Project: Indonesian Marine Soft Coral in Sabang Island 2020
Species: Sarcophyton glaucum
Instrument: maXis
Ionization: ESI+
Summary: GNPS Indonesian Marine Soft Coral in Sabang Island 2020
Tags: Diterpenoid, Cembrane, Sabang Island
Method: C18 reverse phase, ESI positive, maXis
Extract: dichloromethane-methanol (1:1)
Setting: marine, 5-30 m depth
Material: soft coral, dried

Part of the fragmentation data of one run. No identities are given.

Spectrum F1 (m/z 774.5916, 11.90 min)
72.9978 0.016 | 104.0802 0.205 | 105.0847 0.025 | 132.0793 0.120 | 178.0863 0.028 | 181.0676 0.015 | 184.0560 0.041 | 221.0670 0.018 | 311.2635 0.018 | 347.2484 0.020 | 375.2083 0.017 | 383.3593 0.015 | 389.2579 0.025 | 518.3447 0.017 | 711.4747 0.020 | 712.4844 0.032 | 713.4904 0.029 | 714.5043 0.021 | 731.5074 0.025 | 754.6269 0.015 | 770.6059 0.023 | 771.6186 0.104 | 772.5761 0.348 | 773.0707 0.019 | 774.5906 1.000

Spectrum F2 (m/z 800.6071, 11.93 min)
104.0801 0.192 | 105.0847 0.009 | 123.0175 0.008 | 132.0781 0.090 | 133.0818 0.008 | 178.0903 0.014 | 184.0548 0.030 | 389.2589 0.009 | 544.3606 0.008 | 603.4636 0.011 | 737.5108 0.008 | 738.5063 0.025 | 797.6434 0.035 | 798.5970 0.050 | 798.6498 0.042 | 800.6077 1.000

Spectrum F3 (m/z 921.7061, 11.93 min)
309.2680 0.023 | 310.2780 0.009 | 355.1909 0.010 | 437.0935 0.007 | 567.1996 0.007 | 625.2236 0.035 | 626.2192 0.012 | 627.2311 0.033 | 643.2302 0.011 | 645.2507 0.011 | 647.2441 0.007 | 781.9977 0.007 | 918.6566 0.018 | 918.7283 0.014 | 919.6656 0.009 | 919.7192 0.008 | 921.7073 1.000

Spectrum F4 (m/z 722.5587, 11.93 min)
104.0807 0.305 | 105.0838 0.020 | 109.0393 0.012 | 132.0781 0.133 | 178.0883 0.029 | 184.0592 0.014 | 355.1733 0.022 | 490.3624 0.014 | 591.4943 0.019 | 661.5009 0.014 | 685.4335 0.030 | 686.4320 0.014 | 719.5646 0.021 | 720.5576 0.024 | 722.5583 1.000

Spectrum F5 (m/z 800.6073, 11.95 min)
86.0680 0.007 | 104.0803 0.137 | 105.0853 0.013 | 132.0785 0.063 | 178.0889 0.012 | 184.0541 0.030 | 223.0789 0.006 | 371.2421 0.014 | 472.3645 0.012 | 473.3598 0.006 | 490.3677 0.007 | 544.3586 0.007 | 738.5074 0.017 | 797.6385 0.030 | 798.5926 0.074 | 798.6570 0.047 | 800.6076 1.000

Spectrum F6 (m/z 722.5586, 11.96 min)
95.0554 0.012 | 104.0811 0.254 | 123.0208 0.011 | 132.0789 0.081 | 149.1074 0.017 | 178.0885 0.023 | 339.1700 0.013 | 347.2522 0.012 | 356.1827 0.019 | 401.1818 0.012 | 407.2352 0.015 | 466.3098 0.011 | 591.4941 0.018 | 593.4963 0.011 | 685.4373 0.087 | 686.4419 0.021 | 719.5587 0.027 | 720.5837 0.029 | 722.5593 1.000

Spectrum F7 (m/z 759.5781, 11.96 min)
83.0564 0.010 | 95.0570 0.014 | 97.0735 0.029 | 121.0754 0.011 | 133.0795 0.010 | 135.0923 0.020 | 147.0927 0.015 | 149.1104 0.015 | 159.0983 0.009 | 161.1111 0.014 | 163.1265 0.010 | 173.1089 0.009 | 175.1264 0.027 | 184.0535 0.016 | 189.1481 0.009 | 191.1639 0.009 | 201.1469 0.009 | 215.1634 0.013 | 255.1974 0.017 | 256.2081 0.011 | 257.2109 0.009 | 311.2622 0.030 | 375.2055 0.013 | 409.3768 0.022 | 423.1969 0.012 | 501.3487 0.011 | 517.3378 0.010 | 535.3190 0.039 | 647.4468 0.101 | 648.4529 0.053 | 739.5943 0.009 | 740.5657 0.011 | 756.5845 0.018 | 757.4097 0.009 | 757.5742 0.129 | 759.5772 1.000

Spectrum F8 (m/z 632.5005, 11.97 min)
224.1107 1.000 | 225.1151 0.126 | 629.5035 0.041 | 629.5516 0.077 | 632.5021 0.839

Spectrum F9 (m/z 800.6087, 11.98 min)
104.0808 0.222 | 105.0834 0.011 | 132.0788 0.080 | 133.0809 0.010 | 178.0885 0.013 | 184.0538 0.030 | 185.0558 0.009 | 234.0939 0.011 | 371.2491 0.012 | 472.3649 0.015 | 544.3645 0.012 | 737.5145 0.009 | 738.4943 0.015 | 797.6415 0.045 | 798.5941 0.052 | 798.6545 0.048 | 800.6074 1.000

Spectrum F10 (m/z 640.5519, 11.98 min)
81.0405 0.013 | 83.0552 0.021 | 84.9999 0.142 | 95.0577 0.017 | 99.0160 0.033 | 109.0748 0.030 | 111.0909 0.014 | 121.0744 0.017 | 123.0930 0.011 | 125.0712 0.019 | 144.0796 0.029 | 171.0462 0.018 | 177.1441 0.047 | 195.1550 0.071 | 196.1620 0.012 | 241.1230 0.010 | 261.0990 0.021 | 267.2543 0.012 | 285.2675 0.046 | 295.1770 0.023 | 297.1952 0.231 | 298.2003 0.046 | 299.2013 0.013 | 327.2223 0.010 | 637.4680 0.010 | 637.6030 0.018 | 638.5387 0.075 | 640.5502 1.000

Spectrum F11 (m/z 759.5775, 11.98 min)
83.0571 0.017 | 95.0584 0.007 | 97.0728 0.017 | 107.0585 0.008 | 109.0745 0.007 | 145.0804 0.008 | 147.0928 0.011 | 161.1103 0.010 | 175.1297 0.012 | 177.1432 0.008 | 179.1244 0.008 | 184.0523 0.013 | 187.1279 0.007 | 203.1575 0.010 | 215.1613 0.009 | 229.1784 0.012 | 255.1960 0.017 | 297.2439 0.008 | 311.2600 0.023 | 349.2671 0.007 | 371.2422 0.007 | 397.3406 0.008 | 401.2967 0.011 | 409.3733 0.011 | 423.1906 0.010 | 517.3101 0.010 | 535.3240 0.020 | 536.3295 0.011 | 593.4909 0.010 | 647.4499 0.093 | 648.4526 0.053 | 649.4596 0.013 | 755.5981 0.007 | 756.6072 0.018 | 757.5771 0.074 | 759.5780 1.000

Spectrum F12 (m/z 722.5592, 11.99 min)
104.0799 0.167 | 132.0782 0.133 | 133.0825 0.017 | 178.0875 0.045 | 184.0557 0.018 | 289.2507 0.011 | 307.1397 0.015 | 339.1730 0.015 | 349.2115 0.012 | 353.1719 0.012 | 356.1680 0.013 | 407.2021 0.013 | 409.2292 0.012 | 470.3257 0.014 | 472.3423 0.013 | 593.4868 0.020 | 665.4786 0.012 | 685.4376 0.054 | 686.4389 0.027 | 719.4140 0.014 | 719.5662 0.030 | 720.3792 0.015 | 720.5734 0.030 | 722.5580 1.000

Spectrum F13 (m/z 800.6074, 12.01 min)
104.0808 0.183 | 105.0815 0.007 | 132.0777 0.075 | 158.9448 0.014 | 178.0878 0.022 | 184.0544 0.036 | 226.9375 0.010 | 234.0957 0.010 | 371.2512 0.016 | 472.3592 0.010 | 482.2516 0.007 | 544.3577 0.011 | 603.4594 0.008 | 737.5038 0.008 | 738.5048 0.029 | 797.6512 0.049 | 798.5929 0.053 | 798.6567 0.054 | 800.6077 1.000

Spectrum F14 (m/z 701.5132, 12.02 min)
293.1253 0.980 | 294.1287 0.135 | 701.5142 1.000

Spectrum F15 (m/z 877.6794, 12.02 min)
207.9789 0.007 | 271.1206 0.008 | 309.2707 0.016 | 595.2573 0.014 | 811.4667 0.020 | 812.4693 0.009 | 874.6103 0.020 | 874.7136 0.012 | 875.5706 0.006 | 875.6786 0.020 | 877.6782 1.000

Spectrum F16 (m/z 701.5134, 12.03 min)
293.1247 1.000 | 294.1281 0.159 | 701.5129 0.841

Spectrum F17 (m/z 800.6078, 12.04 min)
86.0683 0.009 | 104.0805 0.170 | 105.0829 0.019 | 132.0780 0.099 | 133.0803 0.011 | 158.9408 0.021 | 178.0868 0.013 | 184.0539 0.035 | 226.9388 0.014 | 371.2447 0.015 | 472.3636 0.011 | 544.3672 0.011 | 593.4934 0.010 | 594.4943 0.013 | 738.5016 0.016 | 739.5123 0.007 | 797.5790 0.011 | 797.6432 0.048 | 798.5878 0.058 | 798.6520 0.076 | 800.6074 1.000

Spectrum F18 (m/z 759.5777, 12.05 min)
83.0551 0.015 | 95.0575 0.013 | 97.0751 0.025 | 135.0952 0.012 | 145.0785 0.010 | 147.0944 0.016 | 159.0952 0.010 | 161.1112 0.017 | 175.1278 0.013 | 184.0567 0.025 | 189.1454 0.010 | 201.1456 0.010 | 203.1604 0.009 | 229.1769 0.012 | 255.1980 0.026 | 257.2110 0.013 | 293.1980 0.014 | 297.2463 0.015 | 311.2633 0.027 | 313.1656 0.010 | 349.2635 0.013 | 375.2070 0.010 | 383.3578 0.015 | 409.3816 0.029 | 410.3784 0.016 | 423.1885 0.012 | 535.3207 0.040 | 536.3177 0.010 | 593.4894 0.035 | 594.4907 0.029 | 647.4535 0.133 | 648.4586 0.074 | 756.6052 0.029 | 757.5757 0.065 | 757.6399 0.046 | 759.5767 1.000

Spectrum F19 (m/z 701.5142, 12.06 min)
293.1244 1.000 | 294.1290 0.167 | 701.5131 0.835

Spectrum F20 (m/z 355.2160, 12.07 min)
152.9578 0.038 | 187.0152 0.045 | 211.1009 0.043 | 223.0492 0.056 | 311.3443 0.052 | 353.1409 0.050 | 355.2152 1.000

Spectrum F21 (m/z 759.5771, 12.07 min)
83.0558 0.018 | 97.0713 0.016 | 101.0438 0.014 | 107.0577 0.012 | 109.0762 0.011 | 129.9778 0.011 | 133.0776 0.021 | 147.0948 0.021 | 147.9921 0.015 | 161.1110 0.028 | 163.1259 0.013 | 184.0569 0.030 | 187.1274 0.017 | 215.1615 0.015 | 255.1965 0.020 | 257.2095 0.013 | 297.2455 0.011 | 311.2630 0.033 | 349.1541 0.014 | 349.2618 0.017 | 375.2041 0.011 | 409.3782 0.020 | 410.3761 0.010 | 456.3984 0.010 | 535.3251 0.034 | 536.3284 0.016 | 593.4895 0.062 | 594.4963 0.019 | 647.4464 0.124 | 648.4506 0.057 | 649.4530 0.025 | 689.5410 0.011 | 756.5602 0.020 | 756.6069 0.033 | 757.5850 0.065 | 759.5771 1.000

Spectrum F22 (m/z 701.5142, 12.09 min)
293.1250 1.000 | 294.1279 0.167 | 701.5141 0.952

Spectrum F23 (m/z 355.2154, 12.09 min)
158.9468 0.042 | 353.1602 0.116 | 353.3555 0.046 | 355.2150 1.000

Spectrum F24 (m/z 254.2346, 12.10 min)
95.0601 0.066 | 121.0638 0.077 | 172.0723 0.058 | 210.0757 0.056 | 210.2061 0.103 | 212.2213 1.000 | 213.2226 0.114 | 254.2328 0.151

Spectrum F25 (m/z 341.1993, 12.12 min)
105.0424 0.066 | 119.0611 0.083 | 121.0761 0.074 | 147.0964 0.065 | 149.0741 0.107 | 159.0565 0.050 | 163.0916 0.077 | 183.0444 0.067 | 183.0922 0.057 | 209.0607 0.080 | 225.1495 0.053 | 296.3176 0.117 | 339.1853 0.206 | 339.3328 0.047 | 341.1994 1.000

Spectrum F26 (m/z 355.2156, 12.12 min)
205.0693 0.042 | 209.0573 0.038 | 223.0764 0.045 | 310.3314 0.079 | 353.1424 0.058 | 353.1899 0.041 | 355.2144 1.000

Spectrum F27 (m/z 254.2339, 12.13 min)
69.0386 0.077 | 81.0405 0.044 | 83.0559 0.054 | 86.0685 0.054 | 95.0565 0.056 | 97.0742 0.041 | 100.0846 0.043 | 137.1138 0.050 | 142.1340 0.055 | 195.1598 0.042 | 212.2206 1.000 | 213.2229 0.122 | 214.1189 0.041 | 254.2324 0.169

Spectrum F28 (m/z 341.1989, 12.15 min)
93.0397 0.049 | 94.0446 0.049 | 107.0578 0.105 | 109.0400 0.062 | 117.0454 0.050 | 119.0594 0.122 | 121.0792 0.071 | 131.0621 0.061 | 143.0635 0.051 | 145.0439 0.072 | 149.0751 0.091 | 159.0600 0.049 | 167.9721 0.060 | 170.0915 0.054 | 177.1402 0.061 | 185.1127 0.108 | 187.1310 0.053 | 189.1126 0.057 | 195.0987 0.046 | 197.1181 0.056 | 201.1080 0.083 | 205.9893 0.046 | 209.1148 0.074 | 285.2075 0.052 | 296.3161 0.052 | 297.3198 0.094 | 298.2616 0.047 | 323.1103 0.045 | 339.1837 0.152 | 339.3312 0.099 | 341.2014 1.000

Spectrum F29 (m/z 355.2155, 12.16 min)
80.9174 0.051 | 107.0606 0.055 | 175.0925 0.039 | 311.0296 0.071 | 311.3381 0.037 | 355.2154 1.000

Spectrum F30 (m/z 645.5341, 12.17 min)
121.0765 0.041 | 262.2398 0.050 | 264.2557 0.807 | 265.2585 0.171 | 280.2513 0.330 | 281.2552 0.067 | 500.4797 0.067 | 502.4958 0.991 | 503.4993 0.383 | 504.5017 0.063 | 518.4905 0.081 | 520.5065 1.000 | 521.5102 0.377 | 522.5131 0.066 | 642.5582 0.048

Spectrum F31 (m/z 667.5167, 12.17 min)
129.9790 0.167 | 147.9913 0.923 | 540.4752 0.074 | 542.4878 0.734 | 543.4916 0.303 | 544.4974 0.063 | 558.4833 0.087 | 560.5014 0.866 | 561.5032 0.365 | 562.5061 0.067 | 665.4993 0.066 | 667.5166 1.000

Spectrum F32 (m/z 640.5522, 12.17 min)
84.9996 0.144 | 95.0584 0.034 | 97.0737 0.036 | 109.0757 0.034 | 121.0767 0.030 | 177.1444 0.060 | 195.1562 0.084 | 256.2513 0.038 | 262.2393 0.088 | 264.2561 0.429 | 267.2548 0.041 | 280.2517 0.202 | 285.2674 0.038 | 297.1944 0.241 | 298.1984 0.038 | 500.4795 0.164 | 501.4810 0.038 | 502.4956 0.606 | 518.4897 0.141 | 519.4907 0.046 | 520.5060 0.550 | 638.5370 0.040 | 640.5509 1.000

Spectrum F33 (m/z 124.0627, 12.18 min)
62.8989 0.018 | 66.0006 0.017 | 79.0244 0.038 | 82.0359 0.032 | 83.0314 0.410 | 84.0364 0.031 | 95.0326 0.021 | 107.0345 0.100 | 108.0454 0.020 | 121.0655 0.039 | 122.0690 0.054 | 124.0623 1.000

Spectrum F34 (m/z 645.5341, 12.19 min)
135.0936 0.045 | 256.2502 0.047 | 262.2391 0.052 | 264.2558 0.812 | 265.2585 0.159 | 280.2515 0.329 | 281.2549 0.068 | 500.4800 0.087 | 502.4952 0.955 | 503.4992 0.372 | 504.5016 0.056 | 518.4902 0.096 | 520.5062 1.000 | 521.5092 0.350 | 522.5144 0.062 | 627.5243 0.067

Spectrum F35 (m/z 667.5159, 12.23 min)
129.9791 0.170 | 147.9916 1.000 | 540.4692 0.101 | 541.4768 0.059 | 542.4902 0.856 | 543.4918 0.293 | 544.4890 0.057 | 558.4800 0.127 | 560.4997 0.861 | 561.5038 0.369 | 562.5093 0.049 | 622.0309 0.077 | 665.5002 0.077 | 667.5151 0.986

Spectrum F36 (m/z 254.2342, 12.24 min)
69.0383 0.043 | 115.9403 0.142 | 119.0568 0.051 | 133.9548 0.055 | 142.1359 0.076 | 156.1559 0.073 | 172.0667 0.063 | 174.8813 0.042 | 190.8580 0.041 | 192.8582 0.070 | 195.1709 0.044 | 210.8648 0.094 | 212.2211 1.000 | 213.0961 0.050 | 213.2181 0.063 | 215.8727 0.075 | 227.8521 0.050 | 228.8787 0.114 | 233.8859 0.069 | 252.2431 0.129 | 254.2327 0.239

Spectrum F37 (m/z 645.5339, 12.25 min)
135.0931 0.043 | 256.2507 0.043 | 262.2405 0.099 | 264.2556 0.870 | 265.2580 0.197 | 280.2513 0.408 | 281.2564 0.064 | 500.4807 0.147 | 501.4828 0.059 | 502.4957 0.926 | 503.4984 0.413 | 504.5016 0.045 | 518.4908 0.182 | 519.4940 0.048 | 520.5062 1.000 | 521.5098 0.399 | 522.5137 0.075 | 627.5233 0.048

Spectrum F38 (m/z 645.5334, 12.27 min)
135.0932 0.055 | 256.2487 0.044 | 262.2393 0.123 | 264.2556 0.888 | 265.2580 0.176 | 280.2520 0.321 | 281.2538 0.066 | 500.4809 0.172 | 501.4817 0.063 | 502.4944 0.940 | 503.4992 0.411 | 504.5014 0.052 | 518.4891 0.170 | 519.4940 0.054 | 520.5060 1.000 | 521.5087 0.333 | 522.5127 0.079 | 627.5206 0.049

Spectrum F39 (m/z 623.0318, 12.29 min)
289.9333 0.056 | 331.9440 0.083 | 351.9523 0.044 | 393.9637 0.159 | 413.9711 0.110 | 415.9657 0.108 | 455.9830 0.150 | 457.9785 0.054 | 475.9888 0.170 | 477.9848 0.270 | 478.9825 0.041 | 540.0040 0.805 | 541.0041 0.072 | 558.0150 0.318 | 623.0324 1.000

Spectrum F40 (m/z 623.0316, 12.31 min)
289.9317 0.041 | 331.9432 0.096 | 351.9516 0.080 | 353.9482 0.038 | 373.9588 0.040 | 393.9641 0.158 | 413.9694 0.105 | 415.9670 0.125 | 455.9832 0.163 | 457.9772 0.063 | 475.9884 0.214 | 477.9854 0.304 | 540.0034 0.768 | 541.0082 0.071 | 558.0156 0.250 | 559.0198 0.039 | 623.0312 1.000
